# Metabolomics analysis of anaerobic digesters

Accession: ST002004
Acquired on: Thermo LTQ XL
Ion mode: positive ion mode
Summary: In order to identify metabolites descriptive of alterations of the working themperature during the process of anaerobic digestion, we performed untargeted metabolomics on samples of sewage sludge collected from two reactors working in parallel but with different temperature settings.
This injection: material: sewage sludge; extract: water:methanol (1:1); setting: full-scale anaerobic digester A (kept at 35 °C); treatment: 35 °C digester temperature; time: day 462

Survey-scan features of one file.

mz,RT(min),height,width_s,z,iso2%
288.119,23.06,1.4e4,9,-,-
79.989,23.08,3.6e5,15,-,-
123.091,23.08,2.5e5,14,-,-
214.084,23.08,8.1e3,69,-,-
104.992,23.08,7.7e3,47,-,-
164.106,23.11,8.6e4,16,-,-
326.068,23.11,1.8e4,35,-,-
330.336,23.11,8.3e3,13,-,-
438.379,23.11,7.9e3,7,-,-
164.093,23.16,1.0e4,20,-,-
164.134,23.16,9.7e3,18,-,-
286.126,23.16,9.3e3,9,-,-
164.083,23.16,8.4e3,22,-,-
150.094,23.17,2.0e4,46,-,-
60.044,23.19,3.1e5,4,-,-
164.088,23.20,8.7e3,25,-,-
164.103,23.22,3.3e4,10,-,-
419.276,23.22,1.0e4,65,-,-
74.096,23.23,1.3e5,18,-,-
64.015,23.25,2.0e5,20,-,-
81.044,23.25,9.6e3,16,-,-
172.152,23.25,9.5e3,22,-,-
164.091,23.25,8.2e3,6,-,-
302.305,23.26,1.0e4,11,-,-
146.093,23.28,2.8e4,7,-,-
325.073,23.28,2.5e4,24,-,-
114.091,23.28,2.2e4,51,-,-
166.114,23.28,2.0e4,10,-,-
458.347,23.28,9.8e3,13,-,-
199.188,23.28,9.0e3,6,-,-
104.107,23.28,8.0e3,23,-,-
195.122,23.29,7.8e3,12,-,-
130.159,23.31,3.0e5,31,-,-
123.091,23.31,2.0e5,19,-,-
74.096,23.31,1.5e5,55,-,-
204.141,23.31,1.6e4,18,-,-
286.101,23.31,1.1e4,38,-,-
378.321,23.31,8.1e3,8,-,-
79.989,23.32,3.7e5,10,-,-
117.113,23.32,2.3e4,19,-,-
435.250,23.34,8.4e3,8,-,-
164.140,23.35,1.9e4,9,-,-
449.216,23.35,1.7e4,15,-,-
224.128,23.35,9.2e3,24,-,-
146.095,23.35,7.8e3,4,-,-
164.099,23.37,2.7e4,7,-,-
268.097,23.41,2.6e4,5,-,-
112.895,23.41,1.9e4,18,-,-
81.987,23.41,1.6e4,36,-,-
146.094,23.44,2.5e4,4,-,-
158.153,23.44,1.0e4,24,-,-
358.367,23.44,9.7e3,9,-,-
286.120,23.46,2.5e4,20,-,-
286.107,23.46,2.4e4,9,-,-
164.079,23.46,1.9e4,16,-,-
105.042,23.46,9.0e3,30,-,-
411.322,23.46,8.1e3,14,-,-
164.119,23.47,2.1e4,14,-,-
406.202,23.52,9.9e3,54,-,-
164.142,23.53,9.8e3,12,-,-
79.989,23.55,3.6e5,6,1,-
88.075,23.56,1.7e5,69,-,-
164.140,23.56,1.9e4,21,-,-
309.098,23.56,7.6e3,6,-,-
60.044,23.58,3.1e5,6,-,-
123.091,23.59,1.9e5,5,-,-
64.015,23.59,1.9e5,9,-,-
325.072,23.59,1.8e4,8,-,-
165.116,23.59,1.1e4,14,-,-
274.273,23.59,8.9e3,21,-,-
60.044,23.62,3.2e5,6,-,-
286.120,23.64,2.2e4,23,-,-
345.170,23.64,1.3e4,28,-,-
346.163,23.64,7.8e3,55,-,-
176.139,23.65,2.6e4,41,-,-
146.093,23.65,1.9e4,6,-,-
286.103,23.65,8.2e3,9,-,-
79.989,23.68,3.5e5,18,-,-
130.159,23.70,2.5e5,6,-,-
325.072,23.70,1.4e4,4,-,-
163.968,23.70,8.1e3,5,-,-
59.059,23.71,1.6e4,8,-,-
164.104,23.73,3.0e4,17,-,-
288.117,23.73,1.4e4,28,-,-
117.113,23.75,2.1e4,14,-,-
60.044,23.78,3.0e5,5,-,-
112.895,23.78,1.6e4,16,-,-
64.015,23.79,2.0e5,10,-,-
88.075,23.79,1.8e5,4,-,-
164.171,23.79,1.8e4,37,-,-
326.065,23.79,1.3e4,27,-,-
60.044,23.81,2.7e5,7,-,-
130.159,23.81,2.3e5,5,-,-
268.097,23.81,1.7e4,17,-,-
60.044,23.84,3.0e5,5,-,-
120.966,23.87,8.4e3,8,-,-
96.921,23.87,8.2e3,60,-,-
146.099,23.88,9.4e3,46,-,-
79.989,23.90,2.9e5,5,-,-
286.121,23.90,2.0e4,29,-,-
178.125,23.90,1.7e4,31,-,-
164.099,23.90,1.4e4,10,-,-
112.895,23.90,1.2e4,8,-,-
81.044,23.90,1.0e4,31,-,-
123.091,23.91,1.6e5,39,-,-
164.121,23.91,1.1e4,27,-,-
165.109,23.96,3.2e5,6,-,-
60.044,23.96,2.6e5,6,-,-
79.989,23.99,3.1e5,6,-,-
344.167,24.00,9.5e4,128,-,-
82.052,24.00,7.9e3,8,-,-
165.109,24.02,3.4e5,7,-,-
325.073,24.02,2.7e4,11,-,-
130.159,24.03,2.5e5,14,-,-
112.895,24.03,1.7e4,9,-,-
81.988,24.03,1.1e4,6,-,-
83.060,24.03,9.5e3,58,-,-
166.116,24.03,9.3e3,23,-,-
79.989,24.05,3.5e5,11,-,-
60.044,24.05,3.4e5,9,1,-
64.015,24.05,2.0e5,16,-,-
146.093,24.05,1.5e4,5,-,-
345.170,24.05,8.8e3,14,-,-
288.117,24.06,1.3e4,29,-,-
146.095,24.06,7.7e3,9,-,-
164.096,24.08,9.8e3,17,-,-
325.072,24.10,1.8e4,8,-,-
164.079,24.11,1.0e4,5,-,-
81.987,24.13,1.5e4,17,-,-
104.992,24.13,9.4e3,10,-,-
289.113,24.14,7.8e3,17,-,-
130.159,24.17,2.4e5,30,-,-
164.140,24.17,1.3e4,13,-,-
165.109,24.19,2.7e5,6,-,-
286.106,24.19,2.0e4,11,-,-
286.108,24.19,1.8e4,10,-,-
325.072,24.22,1.5e4,5,-,-
166.106,24.23,1.6e5,29,-,-
79.989,24.25,3.3e5,6,-,-
64.015,24.25,1.8e5,9,-,-
120.966,24.25,1.1e4,9,-,-
146.093,24.26,1.1e4,11,-,-
165.109,24.29,2.5e5,11,-,-
88.075,24.29,2.3e5,26,-,-
96.921,24.29,8.6e3,35,-,-
289.112,24.29,7.8e3,29,-,-
60.044,24.31,2.8e5,5,-,-
104.992,24.32,9.0e3,19,-,-
414.322,24.34,1.1e4,10,-,-
268.097,24.37,1.9e4,16,-,-
112.896,24.37,9.8e3,12,-,-
64.015,24.39,1.6e5,5,-,-
81.988,24.42,1.3e4,10,-,-
164.140,24.43,1.0e4,11,-,-
79.989,24.45,3.2e5,18,-,-
60.044,24.45,3.1e5,11,-,-
164.119,24.45,9.1e3,6,-,-
164.116,24.46,2.1e4,24,-,-
288.117,24.48,1.2e4,13,-,-
60.044,24.49,3.1e5,6,-,-
88.075,24.51,2.4e5,12,-,-
64.015,24.51,1.9e5,8,-,-
325.072,24.54,1.9e4,20,-,-
114.091,24.54,1.7e4,30,-,-
81.988,24.62,1.3e4,14,-,-
286.098,24.62,9.3e3,25,-,-
325.072,24.63,1.6e4,10,-,-
553.207,24.63,1.0e4,27,-,-
60.044,24.65,2.8e5,6,-,-
64.015,24.66,1.9e5,8,-,-
164.105,24.66,3.3e4,5,-,-
151.096,24.68,9.6e3,30,-,-
79.989,24.69,3.4e5,4,-,-
88.075,24.71,2.6e5,11,-,-
64.015,24.71,1.8e5,3,-,-
286.123,24.74,1.1e4,12,-,-
286.108,24.77,2.1e4,11,-,-
146.094,24.77,1.4e4,22,-,-
164.107,24.79,4.2e4,6,-,-
325.072,24.79,1.7e4,10,-,-
114.091,24.80,2.0e4,16,-,-
104.992,24.82,2.4e4,7,-,-
79.989,24.83,3.6e5,10,-,-
64.015,24.86,2.4e5,11,-,-
64.015,24.94,2.9e5,5,-,-
